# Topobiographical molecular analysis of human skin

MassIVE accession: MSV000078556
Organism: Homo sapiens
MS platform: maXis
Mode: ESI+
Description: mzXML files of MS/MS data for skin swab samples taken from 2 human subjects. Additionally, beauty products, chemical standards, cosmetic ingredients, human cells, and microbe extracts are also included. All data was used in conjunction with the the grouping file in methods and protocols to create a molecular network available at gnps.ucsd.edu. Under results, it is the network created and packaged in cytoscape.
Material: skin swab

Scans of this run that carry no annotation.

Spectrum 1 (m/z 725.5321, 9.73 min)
115.1118  5.3 / 117.0900  4.6 / 173.1531  9.7 / 243.1696  4.0 / 284.2651  4.9 / 337.1011  6.8 /
365.1361  5.9 / 381.1103  4.4 / 714.0356  6.6 / 722.3243  14.6 / 722.5517  89.3 / 722.6349  4.5 /
723.0535  100.0 / 723.3326  7.0 / 723.5532  32.2 / 725.5330  55.6

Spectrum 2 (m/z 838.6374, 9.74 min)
115.1145  17.8 / 145.1212  11.0 / 173.1521  31.4 / 219.2162  11.7 / 227.1964  19.7 / 291.0742  11.0 /
309.2812  22.0 / 337.1043  19.7 / 365.1218  13.6 / 541.1221  15.1 / 543.1283  10.6 / 834.7153  12.1 /
835.5594  17.4 / 835.7026  28.4 / 836.5638  11.7 / 836.6300  15.5 / 836.7010  14.0 / 838.6364  100.0

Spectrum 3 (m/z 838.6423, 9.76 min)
115.1110  22.0 / 116.0774  10.6 / 117.0902  13.7 / 123.9388  10.2 / 173.1550  18.0 / 174.1640  11.8 /
175.1312  22.7 / 233.1738  12.9 / 309.2781  25.5 / 310.2801  12.9 / 364.1828  11.0 / 365.1335  13.3 /
436.0485  11.0 / 541.1123  11.8 / 834.5905  11.8 / 834.6984  15.7 / 835.6996  20.8 / 838.6325  100.0

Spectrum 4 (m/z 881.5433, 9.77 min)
105.0411  11.6 / 125.0969  9.7 / 177.0910  25.5 / 178.0909  9.4 / 225.1637  14.2 / 234.1447  9.7 /
309.2684  19.5 / 337.3129  12.7 / 338.3008  9.0 / 345.1512  11.6 / 346.1781  9.0 / 545.2347  13.5 /
697.3452  10.9 / 699.8149  12.0 / 875.9681  9.4 / 878.5842  13.5 / 878.7297  12.4 / 881.5396  100.0

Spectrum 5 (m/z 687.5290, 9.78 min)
95.0880  9.6 / 109.0993  5.7 / 133.0870  7.0 / 241.1958  5.7 / 269.2415  6.4 / 307.2655  6.6 /
309.2771  100.0 / 310.2791  20.7 / 311.2845  7.2 / 363.3045  5.5 / 365.1387  8.4 / 401.2283  11.1 /
446.9893  6.1 / 600.4583  7.6 / 684.4973  6.6 / 685.3848  6.6 / 685.5120  5.7 / 687.5190  47.5

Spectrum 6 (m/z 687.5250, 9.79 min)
111.1151  9.8 / 163.0757  13.5 / 251.2137  8.8 / 269.1732  8.4 / 282.9602  9.4 / 309.2777  100.0 /
310.2827  24.9 / 311.2900  11.5 / 365.1358  13.5 / 401.2304  15.8 / 684.0273  13.8 / 684.4315  8.8 /
684.5416  19.5 / 685.1754  11.1 / 685.3970  17.2 / 685.4986  44.8 / 685.5424  16.8 / 687.5214  54.5

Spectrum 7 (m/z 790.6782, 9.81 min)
141.1609  7.1 / 147.1111  6.8 / 175.0924  7.7 / 183.2081  12.4 / 185.1318  7.1 / 292.2352  9.6 /
295.2268  6.8 / 297.2458  6.8 / 302.1710  7.4 / 309.2783  87.3 / 310.2831  9.0 / 330.1117  6.8 /
348.1638  8.1 / 492.2670  7.4 / 546.3721  7.4 / 779.2530  7.4 / 788.6603  9.3 / 790.6758  100.0

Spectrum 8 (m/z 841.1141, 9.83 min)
115.1070  16.2 / 115.1390  9.7 / 117.0881  18.5 / 146.1120  10.0 / 163.0832  10.0 / 173.1527  15.8 /
175.1291  8.5 / 176.1370  11.2 / 231.1962  8.5 / 261.1991  11.6 / 437.8814  8.9 / 486.3430  10.8 /
837.9458  9.7 / 838.6343  85.0 / 838.9098  13.9 / 838.9501  12.4 / 839.1346  100.0 / 841.1157  49.4

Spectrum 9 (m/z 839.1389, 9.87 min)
117.0906  15.3 / 145.1236  11.6 / 173.1513  17.7 / 174.1582  13.6 / 174.9424  8.8 / 231.1934  15.3 /
249.2103  8.5 / 310.2837  16.3 / 311.2267  10.2 / 318.1711  8.5 / 429.2872  11.6 / 521.1022  8.5 /
542.4057  9.9 / 835.7156  11.2 / 836.0293  10.5 / 836.9357  12.2 / 837.6181  12.6 / 839.1347  100.0

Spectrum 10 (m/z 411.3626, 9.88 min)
117.0670  8.7 / 146.0712  7.0 / 158.9635  7.0 / 171.0670  8.3 / 175.9536  7.3 / 177.0905  25.3 /
183.1192  7.3 / 187.0710  7.7 / 192.9906  6.7 / 245.0971  8.0 / 261.2602  7.3 / 275.2780  6.7 /
277.9427  7.0 / 278.8980  8.3 / 299.2336  8.0 / 364.3133  7.0 / 408.2227  7.0 / 411.3622  100.0

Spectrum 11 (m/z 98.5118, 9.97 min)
89.0064  90.0 / 90.0079  96.6 / 91.0098  100.0

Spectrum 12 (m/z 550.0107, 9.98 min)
95.0089  9.4 / 115.9584  36.9 / 133.9676  17.7 / 453.9616  14.7 / 454.9372  17.7 / 508.9806  14.7 /
509.4694  12.7 / 525.9944  11.5 / 526.5009  10.3 / 526.9905  100.0 / 527.4957  42.8 / 527.9951  20.9 /
533.0143  8.9 / 537.5138  9.4 / 537.9957  8.3 / 538.4983  78.8 / 538.9989  18.0 / 539.4985  28.3

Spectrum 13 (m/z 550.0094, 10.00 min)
115.9570  39.9 / 133.9688  20.2 / 508.9822  11.5 / 517.9918  22.3 / 526.4927  9.2 / 526.9908  100.0 /
527.4948  10.5 / 528.4922  11.8 / 529.4890  21.8 / 535.9974  10.2 / 537.4943  8.4 / 538.4989  92.1 /
539.0056  34.9 / 539.5037  35.2 / 539.9946  10.8 / 540.4971  17.3 / 545.9453  9.4 / 550.0106  10.0

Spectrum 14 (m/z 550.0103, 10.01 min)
115.9593  22.9 / 117.9569  11.7 / 133.9693  15.5 / 508.9839  11.7 / 509.4816  13.2 / 517.9852  15.2 /
525.9945  17.0 / 526.9951  100.0 / 527.4948  48.7 / 527.9937  19.9 / 528.9919  12.9 / 529.4919  14.1 /
537.5068  18.8 / 538.5005  97.9 / 539.0049  40.2 / 539.5068  11.4 / 540.4983  12.6 / 550.0117  10.3
